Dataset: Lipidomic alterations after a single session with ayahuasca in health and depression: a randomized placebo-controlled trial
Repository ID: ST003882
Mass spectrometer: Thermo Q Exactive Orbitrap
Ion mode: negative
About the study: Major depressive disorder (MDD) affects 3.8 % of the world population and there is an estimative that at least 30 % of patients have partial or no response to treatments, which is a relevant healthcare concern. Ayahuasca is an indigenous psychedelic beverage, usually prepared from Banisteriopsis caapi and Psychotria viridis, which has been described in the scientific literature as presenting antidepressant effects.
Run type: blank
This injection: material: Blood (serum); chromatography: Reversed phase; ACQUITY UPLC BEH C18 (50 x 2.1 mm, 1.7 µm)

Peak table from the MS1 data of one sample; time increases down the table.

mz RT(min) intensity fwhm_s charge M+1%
508.8125 5.73 8.4e4 25 - -
249.1497 5.73 8.2e4 26 - -
621.0014 5.73 7.4e4 9 - -
147.0131 5.74 1.0e5 115 - -
357.1918 5.74 8.6e4 6 - -
369.3012 5.74 8.5e4 9 - -
258.9160 5.74 7.8e4 9 - -
225.1496 5.74 7.0e4 7 - -
141.0628 5.76 1.5e5 18 - -
212.9284 5.76 8.2e4 14 - -
167.0714 5.76 7.1e4 8 - -
339.2902 5.77 1.1e5 48 - -
245.1031 5.77 9.1e4 10 - -
406.9361 5.77 8.9e4 17 - -
259.1553 5.77 8.7e4 13 - -
206.9804 5.77 6.8e4 4 - -
300.0811 5.78 9.6e4 3 - -
169.1234 5.78 8.2e4 21 - -
213.1133 5.78 8.0e4 9 - -
418.9127 5.78 6.7e4 12 - -
415.2336 5.78 6.7e4 14 - -
172.1061 5.78 6.6e4 9 - -
441.0178 5.79 2.1e5 12 - -
125.9002 5.79 1.5e5 20 - -
158.9390 5.79 1.0e5 75 - -
327.1807 5.79 9.7e4 45 - -
435.8610 5.79 7.9e4 6 - -
255.1237 5.79 7.8e4 9 - -
413.2202 5.79 7.8e4 7 - -
568.9473 5.79 7.6e4 7 - -
512.8385 5.79 6.6e4 7 - -
216.9163 5.80 1.4e5 21 - -
188.9718 5.80 1.0e5 127 - -
465.2794 5.80 9.6e4 9 - -
483.2629 5.80 8.8e4 9 - -
149.0607 5.80 8.6e4 6 - -
389.1820 5.80 6.9e4 5 - -
522.2390 5.80 6.3e4 7 - -
257.1395 5.82 9.2e4 110 - -
116.0798 5.83 9.8e4 22 - -
331.1764 5.83 9.4e4 4 - -
229.1079 5.83 8.6e4 20 - -
216.9198 5.84 1.2e5 7 - -
375.2935 5.84 1.1e5 92 - -
163.0400 5.84 8.5e4 26 - -
139.0231 5.84 8.0e4 17 - -
216.9889 5.85 1.3e5 5 - -
408.8696 5.85 1.1e5 94 - -
169.9359 5.85 8.6e4 28 - -
171.0201 5.85 8.4e4 27 - -
345.1554 5.85 8.2e4 49 - -
146.9610 5.87 1.6e5 12 - -
146.9740 5.87 7.9e4 8 - -
300.2625 5.88 8.0e4 9 - -
431.2280 5.88 7.8e4 4 - -
293.9455 5.89 8.0e4 12 - -
213.0157 5.89 7.2e4 20 - -
273.1344 5.90 1.1e5 83 - -
616.3270 5.90 7.8e4 9 - -
283.1915 5.90 7.4e4 10 - -
128.0046 5.90 7.0e4 22 - -
146.9720 5.91 1.9e5 33 - -
412.9502 5.91 1.4e5 26 - -
619.2996 5.91 1.0e5 12 - -
412.8737 5.91 8.4e4 14 - -
169.0170 5.91 7.7e4 12 - -
113.0245 5.91 7.2e4 28 - -
379.0032 5.91 6.9e4 5 - -
165.0192 5.91 6.6e4 8 - -
572.8045 5.93 8.1e4 8 - -
123.0564 5.93 6.7e4 5 - -
141.0557 5.93 6.4e4 6 - -
188.0104 5.93 6.2e4 12 - -
217.0139 5.94 3.3e5 10 - -
194.9281 5.94 1.2e5 56 - -
282.2521 5.94 1.2e5 83 - -
243.9531 5.94 9.5e4 62 - -
375.2022 5.94 7.0e4 4 - -
289.1292 5.94 6.3e4 4 - -
345.1918 5.94 6.2e4 7 - -
141.0247 5.95 1.5e5 20 - -
140.9733 5.95 1.4e5 5 - -
229.1443 5.95 9.3e4 27 - -
113.0609 5.95 9.3e4 53 - -
230.9346 5.95 8.5e4 12 - -
197.1184 5.95 8.3e4 12 - -
448.8464 5.95 7.8e4 9 - -
221.9993 5.96 1.2e5 103 - -
131.0615 5.96 7.8e4 19 - -
347.8781 5.96 7.8e4 21 - -
424.8562 5.97 9.5e4 38 - -
146.9184 5.97 9.1e4 17 - -
251.1481 5.97 8.5e4 9 - -
246.9942 5.97 7.2e4 20 - -
389.1819 5.97 6.3e4 5 - -
396.1462 6.00 7.6e4 11 - -
217.1080 6.00 7.4e4 17 - -
332.8837 6.00 7.4e4 14 - -
141.0117 6.01 3.2e5 45 - -
216.9943 6.01 3.2e5 12 - -
146.9599 6.01 2.0e5 17 - -
382.0125 6.01 1.5e5 52 - -
189.0074 6.01 1.0e5 9 - -
212.9286 6.01 8.4e4 12 - -
253.1445 6.01 6.1e4 6 - -
471.2818 6.02 1.6e5 40 - -
453.2890 6.02 1.3e5 38 - -
145.0870 6.02 1.1e5 111 - -
401.2180 6.02 1.1e5 40 - -
313.1653 6.02 9.4e4 23 - -
407.2653 6.02 6.9e4 7 - -
125.9001 6.03 1.4e5 20 - -
126.9871 6.03 6.9e4 6 - -
276.9430 6.05 1.1e5 25 - -
131.0350 6.05 7.4e4 5 - -
172.9540 6.06 1.1e5 9 - -
259.1552 6.06 8.5e4 14 - -
245.1030 6.06 8.2e4 37 - -
591.2796 6.06 7.9e4 4 - -
305.1605 6.06 7.4e4 12 - -
156.9809 6.06 6.6e4 4 - -
550.8397 6.07 8.5e4 20 - -
255.1238 6.07 8.2e4 7 - -
345.1554 6.07 7.1e4 17 - -
141.0118 6.08 3.2e5 21 - -
470.2603 6.08 1.3e5 9 - -
270.2522 6.08 1.2e5 93 - -
243.1601 6.08 1.0e5 12 - -
274.9620 6.08 9.5e4 27 - -
163.0401 6.08 9.4e4 32 - -
329.1605 6.08 8.7e4 49 - -
258.9163 6.08 7.8e4 12 - -
415.2333 6.08 7.6e4 10 - -
483.2629 6.09 9.4e4 13 - -
407.2649 6.09 9.0e4 6 - -
229.1079 6.09 8.9e4 17 - -
428.9149 6.09 8.5e4 16 - -
343.0369 6.09 7.7e4 11 - -
359.2074 6.09 7.0e4 7 - -
435.8608 6.09 6.8e4 9 - -
116.0797 6.09 6.7e4 7 - -
290.9058 6.11 1.1e5 146 - -
217.0206 6.11 9.8e4 21 - -
229.1441 6.11 7.8e4 9 - -
222.9764 6.11 7.7e4 7 - -
136.0165 6.11 6.4e4 11 - -
216.9887 6.12 1.4e5 12 - -
217.0899 6.12 1.3e5 16 - -
457.9983 6.12 1.0e5 18 - -
168.0197 6.12 1.0e5 63 - -
213.0156 6.12 8.3e4 7 - -
293.9456 6.12 8.2e4 11 - -
283.1914 6.12 7.0e4 4 - -
255.9606 6.13 1.1e5 30 - -
259.1187 6.13 7.2e4 12 - -
140.9734 6.14 1.3e5 6 - -
227.1290 6.14 9.7e4 23 - -
356.9770 6.14 8.9e4 35 - -
492.9622 6.14 7.3e4 6 - -
298.1566 6.14 7.3e4 5 - -
225.1494 6.14 6.3e4 11 - -
465.3350 6.15 9.2e4 7 - -
167.0714 6.15 7.8e4 9 - -
375.2024 6.15 7.0e4 11 - -
147.0132 6.17 8.3e4 23 - -
131.0350 6.17 8.1e4 12 - -
410.1625 6.17 7.4e4 9 - -
302.9990 6.18 1.3e5 13 - -
569.2222 6.18 8.0e4 6 - -
178.0954 6.19 9.4e4 72 - -
234.9283 6.19 7.5e4 21 - -
169.0506 6.19 6.5e4 7 - -
197.0203 6.19 6.4e4 6 - -
358.9511 6.19 6.4e4 9 - -
216.9920 6.20 3.6e5 137 - -
141.0114 6.20 3.3e5 16 - -
211.9313 6.20 1.7e5 7 - -
231.9433 6.20 1.1e5 106 - -
197.1184 6.20 8.0e4 6 - -
334.9926 6.20 7.0e4 21 - -
222.9766 6.20 6.5e4 6 - -
216.9943 6.22 3.1e5 38 - -
248.0798 6.22 1.4e5 44 - -
147.9701 6.22 1.1e5 59 - -
231.0873 6.22 9.6e4 41 - -
139.0231 6.22 9.3e4 7 - -
369.3009 6.22 8.1e4 24 - -
616.3254 6.22 8.0e4 9 - -
213.1135 6.22 7.1e4 15 - -
419.2288 6.22 7.0e4 8 - -
361.0118 6.23 1.0e5 15 - -
418.9130 6.23 7.8e4 11 - -
167.9279 6.23 7.7e4 8 - -
146.9598 6.24 1.9e5 17 - -
216.9166 6.24 1.4e5 9 - -
216.0044 6.24 1.1e5 57 - -
352.9486 6.24 1.1e5 46 - -
134.8947 6.24 1.0e5 9 - -
128.0047 6.24 8.3e4 21 - -
316.9248 6.24 8.2e4 8 - -
